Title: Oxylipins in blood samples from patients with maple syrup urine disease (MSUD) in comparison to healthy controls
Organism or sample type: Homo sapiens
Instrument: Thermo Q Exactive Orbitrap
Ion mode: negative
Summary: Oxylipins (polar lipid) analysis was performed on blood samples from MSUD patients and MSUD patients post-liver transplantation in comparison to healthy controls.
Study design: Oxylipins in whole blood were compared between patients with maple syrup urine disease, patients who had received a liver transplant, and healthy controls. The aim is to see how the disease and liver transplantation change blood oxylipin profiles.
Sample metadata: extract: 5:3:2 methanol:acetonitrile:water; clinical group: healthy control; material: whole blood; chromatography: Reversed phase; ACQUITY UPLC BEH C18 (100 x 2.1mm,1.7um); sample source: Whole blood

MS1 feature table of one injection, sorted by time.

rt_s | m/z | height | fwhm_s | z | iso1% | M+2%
39 | 420.973 | 5.4e5 | 10 | - | - | -
39 | 404.999 | 5.3e5 | 9 | - | - | -
39 | 478.902 | 4.7e5 | 4 | - | - | -
39 | 514.861 | 4.6e5 | 4 | - | - | -
39 | 462.928 | 4.0e5 | 4 | - | - | -
39 | 410.713 | 3.8e5 | 5 | - | - | -
39 | 368.994 | 3.6e5 | 4 | - | - | -
39 | 572.820 | 3.3e5 | 4 | - | - | -
39 | 596.798 | 3.3e5 | 4 | - | - | -
39 | 338.778 | 3.2e5 | 5 | - | - | -
39 | 325.125 | 3.1e5 | 5 | - | - | -
39 | 458.929 | 3.0e5 | 5 | - | - | -
39 | 654.758 | 2.9e5 | 3 | - | - | -
39 | 542.870 | 2.6e5 | 3 | - | - | -
39 | 266.817 | 2.6e5 | 3 | - | - | -
39 | 444.954 | 2.4e5 | 3 | - | - | -
39 | 484.645 | 2.3e5 | 5 | - | - | -
39 | 486.643 | 2.2e5 | 3 | - | - | -
39 | 612.771 | 2.1e5 | 3 | - | - | -
39 | 528.628 | 2.0e5 | 3 | - | - | -
39 | 449.001 | 2.0e5 | 2 | - | - | -
39 | 143.034 | 5.4e5 | 6 | - | - | -
39 | 442.954 | 5.0e5 | 5 | - | - | -
39 | 574.817 | 4.9e5 | 5 | - | - | -
39 | 394.739 | 4.4e5 | 5 | - | - | -
39 | 176.009 | 4.3e5 | 6 | - | - | -
39 | 468.672 | 3.6e5 | 5 | - | - | -
39 | 181.071 | 3.3e5 | 5 | - | - | -
39 | 392.743 | 3.0e5 | 5 | - | - | -
39 | 470.669 | 2.7e5 | 5 | - | - | -
39 | 396.737 | 2.6e5 | 4 | - | - | -
39 | 452.698 | 2.6e5 | 5 | - | - | -
39 | 542.605 | 2.5e5 | 2 | - | - | -
39 | 287.052 | 2.2e5 | 8 | - | - | -
39 | 218.874 | 2.2e5 | 3 | - | - | -
39 | 206.967 | 2.2e5 | 2 | - | - | -
40 | 218.994 | 5.1e5 | 6 | - | - | -
40 | 104.034 | 4.4e5 | 8 | - | - | -
40 | 176.889 | 4.1e5 | 6 | - | - | -
40 | 161.993 | 3.6e5 | 5 | - | - | -
40 | 112.922 | 3.5e5 | 6 | - | - | -
40 | 156.924 | 3.4e5 | 11 | - | - | -
40 | 188.020 | 2.9e5 | 6 | - | - | -
40 | 183.035 | 2.1e5 | 4 | - | - | -
40 | 101.023 | 5.9e5 | 7 | - | - | -
40 | 181.038 | 5.3e5 | 7 | - | - | -
40 | 154.897 | 5.2e5 | 6 | - | - | -
40 | 344.723 | 4.7e5 | 4 | - | - | -
40 | 292.807 | 4.6e5 | 5 | - | - | -
40 | 132.885 | 4.0e5 | 6 | - | - | -
40 | 474.616 | 3.8e5 | 4 | - | - | -
40 | 558.844 | 3.8e5 | 5 | - | - | -
40 | 205.017 | 3.6e5 | 5 | - | - | -
40 | 330.746 | 3.5e5 | 3 | - | - | -
40 | 298.115 | 3.4e5 | 4 | - | - | -
40 | 142.914 | 3.3e5 | 6 | - | - | -
40 | 270.791 | 3.2e5 | 5 | - | - | -
40 | 192.863 | 3.1e5 | 6 | - | - | -
40 | 398.687 | 2.9e5 | 3 | - | - | -
40 | 462.638 | 2.9e5 | 3 | - | - | -
40 | 315.893 | 2.8e5 | 4 | - | - | -
40 | 550.548 | 2.6e5 | 4 | - | - | -
40 | 370.734 | 2.6e5 | 3 | - | - | -
40 | 238.842 | 2.5e5 | 5 | - | - | -
40 | 250.843 | 2.3e5 | 4 | - | - | -
40 | 544.601 | 2.3e5 | 3 | - | - | -
40 | 220.991 | 2.2e5 | 5 | - | - | -
40 | 436.682 | 2.1e5 | 4 | - | - | -
40 | 162.912 | 2.0e5 | 5 | - | - | -
40 | 388.705 | 2.0e5 | 2 | - | - | -
40 | 220.871 | 1.8e5 | 5 | - | - | -
41 | 402.681 | 5.7e5 | 3 | - | - | -
41 | 266.796 | 5.6e5 | 5 | - | - | -
41 | 340.729 | 4.9e5 | 4 | - | - | -
41 | 262.759 | 4.9e5 | 4 | - | - | -
41 | 460.640 | 4.7e5 | 4 | - | - | -
41 | 476.614 | 4.5e5 | 4 | - | - | -
41 | 532.575 | 4.5e5 | 3 | - | - | -
41 | 254.817 | 4.5e5 | 6 | - | - | -
41 | 534.573 | 4.4e5 | 3 | - | - | -
41 | 164.953 | 3.9e5 | 6 | - | - | -
41 | 518.599 | 3.6e5 | 4 | - | - | -
41 | 444.666 | 3.5e5 | 4 | - | - | -
41 | 484.557 | 3.4e5 | 4 | - | - | -
41 | 456.646 | 3.4e5 | 3 | - | - | -
41 | 304.791 | 3.2e5 | 6 | - | - | -
41 | 516.602 | 3.1e5 | 3 | - | - | -
41 | 608.506 | 3.0e5 | 3 | - | - | -
41 | 368.737 | 3.0e5 | 4 | - | - | -
41 | 536.570 | 2.9e5 | 3 | - | - | -
41 | 666.464 | 2.8e5 | 2 | - | - | -
41 | 592.532 | 2.7e5 | 3 | - | - | -
41 | 114.893 | 2.5e5 | 4 | - | - | -
41 | 326.772 | 2.2e5 | 3 | - | - | -
41 | 168.027 | 2.1e5 | 5 | - | - | -
41 | 552.547 | 2.1e5 | 2 | - | - | -
41 | 131.081 | 5.5e5 | 9 | - | - | -
41 | 386.708 | 5.2e5 | 4 | - | - | -
41 | 160.914 | 3.4e5 | 6 | - | - | -
41 | 306.741 | 3.4e5 | 3 | - | - | -
41 | 239.077 | 3.2e5 | 7 | - | - | -
41 | 714.394 | 3.1e5 | 2 | - | - | -
41 | 230.810 | 2.7e5 | 4 | - | - | -
41 | 194.860 | 2.2e5 | 5 | - | - | -
41 | 253.010 | 2.0e5 | 5 | - | - | -
41 | 366.739 | 2.0e5 | 2 | - | - | -
41 | 160.998 | 1.5e5 | 3 | - | - | -
41 | 322.715 | 5.6e5 | 4 | - | - | -
41 | 210.842 | 5.6e5 | 4 | - | - | -
41 | 130.061 | 5.4e5 | 7 | - | - | -
41 | 528.539 | 5.3e5 | 3 | - | - | -
41 | 614.451 | 5.0e5 | 3 | - | - | -
41 | 356.711 | 4.5e5 | 4 | - | - | -
41 | 362.702 | 4.5e5 | 3 | - | - | -
41 | 417.965 | 4.4e5 | 7 | - | - | -
41 | 442.669 | 4.3e5 | 4 | - | - | -
41 | 382.714 | 4.2e5 | 4 | - | - | -
41 | 520.550 | 4.2e5 | 3 | - | - | -
41 | 185.993 | 3.8e5 | 3 | - | - | -
41 | 734.362 | 3.8e5 | 2 | - | - | -
41 | 692.378 | 3.7e5 | 2 | - | - | -
41 | 296.801 | 3.6e5 | 5 | - | - | -
41 | 470.580 | 3.6e5 | 3 | - | - | -
41 | 396.648 | 3.4e5 | 4 | - | - | -
41 | 404.633 | 3.4e5 | 3 | - | - | -
41 | 662.428 | 3.3e5 | 3 | - | - | -
41 | 219.978 | 3.3e5 | 6 | - | - | -
41 | 612.454 | 3.2e5 | 2 | - | - | -
41 | 212.839 | 3.2e5 | 3 | - | - | -
41 | 338.689 | 3.1e5 | 3 | - | - | -
41 | 257.935 | 3.0e5 | 5 | - | - | -
41 | 556.493 | 2.9e5 | 2 | - | - | -
41 | 618.445 | 2.6e5 | 2 | - | - | -
41 | 376.726 | 2.5e5 | 5 | - | - | -
41 | 189.004 | 2.4e5 | 5 | - | - | -
41 | 520.596 | 2.1e5 | 3 | - | - | -
41 | 225.986 | 2.1e5 | 3 | - | - | -
41 | 536.524 | 2.1e5 | 2 | - | - | -
41 | 686.387 | 2.0e5 | 2 | - | - | -
42 | 538.521 | 5.9e5 | 3 | - | - | -
42 | 288.769 | 5.8e5 | 4 | - | - | -
42 | 596.480 | 5.7e5 | 3 | - | - | -
42 | 246.785 | 5.5e5 | 4 | - | - | -
42 | 654.439 | 5.5e5 | 3 | - | - | -
42 | 732.366 | 5.0e5 | 3 | - | - | -
42 | 638.464 | 4.8e5 | 3 | - | - | -
42 | 568.526 | 4.7e5 | 3 | - | - | -
42 | 602.471 | 4.6e5 | 3 | - | - | -
42 | 716.392 | 4.5e5 | 3 | - | - | -
42 | 586.497 | 4.4e5 | 3 | - | - | -
42 | 616.448 | 4.4e5 | 3 | - | - | -
42 | 410.624 | 4.3e5 | 3 | - | - | -
42 | 564.531 | 4.2e5 | 3 | - | - | -
42 | 208.845 | 4.1e5 | 4 | - | - | -
42 | 690.381 | 4.1e5 | 3 | - | - | -
42 | 482.560 | 4.0e5 | 3 | - | - | -
42 | 430.643 | 3.9e5 | 3 | - | - | -
42 | 730.368 | 3.9e5 | 3 | - | - | -
42 | 688.384 | 3.8e5 | 2 | - | - | -
42 | 624.486 | 3.8e5 | 3 | - | - | -
42 | 480.562 | 3.4e5 | 3 | - | - | -
42 | 748.339 | 3.3e5 | 2 | - | - | -
42 | 462.591 | 3.3e5 | 3 | - | - | -
42 | 544.513 | 3.2e5 | 3 | - | - | -
42 | 380.673 | 3.2e5 | 3 | - | - | -
42 | 283.104 | 3.1e5 | 3 | - | - | -
42 | 475.924 | 3.1e5 | 4 | - | - | -
42 | 746.343 | 3.0e5 | 2 | - | - | -
42 | 678.402 | 2.8e5 | 3 | - | - | -
42 | 310.115 | 2.6e5 | 2 | - | - | -
42 | 206.001 | 2.5e5 | 4 | - | - | -
42 | 700.415 | 2.3e5 | 2 | - | - | -
42 | 628.481 | 2.2e5 | 2 | - | - | -
42 | 477.921 | 2.2e5 | 2 | - | - | -
42 | 788.327 | 2.0e5 | 1 | - | - | -
42 | 308.099 | 2.0e5 | 3 | - | - | -
42 | 189.988 | 1.8e5 | 4 | - | - | -
42 | 394.697 | 1.7e5 | 4 | - | - | -
42 | 276.953 | 1.6e5 | 3 | - | - | -
42 | 401.991 | 5.7e5 | 5 | - | - | -
42 | 580.506 | 5.5e5 | 3 | - | - | -
42 | 492.597 | 5.2e5 | 3 | - | - | -
42 | 644.456 | 4.9e5 | 3 | - | - | -
42 | 268.801 | 4.7e5 | 3 | - | - | -
42 | 490.599 | 4.1e5 | 3 | - | - | -
42 | 454.606 | 3.8e5 | 4 | - | - | -
42 | 670.413 | 3.8e5 | 4 | - | - | -
42 | 512.564 | 3.8e5 | 3 | - | - | -
42 | 626.483 | 3.7e5 | 3 | - | - | -
42 | 378.723 | 3.5e5 | 6 | - | - | -
42 | 504.576 | 3.4e5 | 3 | - | - | -
42 | 418.664 | 3.4e5 | 3 | - | - | -
42 | 270.798 | 3.4e5 | 3 | - | - | -
42 | 438.632 | 3.2e5 | 2 | - | - | -
42 | 253.999 | 3.1e5 | 5 | - | - | -
42 | 274.989 | 3.1e5 | 4 | - | - | -
42 | 570.523 | 3.1e5 | 2 | - | - | -
42 | 416.667 | 3.0e5 | 3 | - | - | -
42 | 366.109 | 2.9e5 | 4 | - | - | -
42 | 276.077 | 2.9e5 | 1 | - | - | -
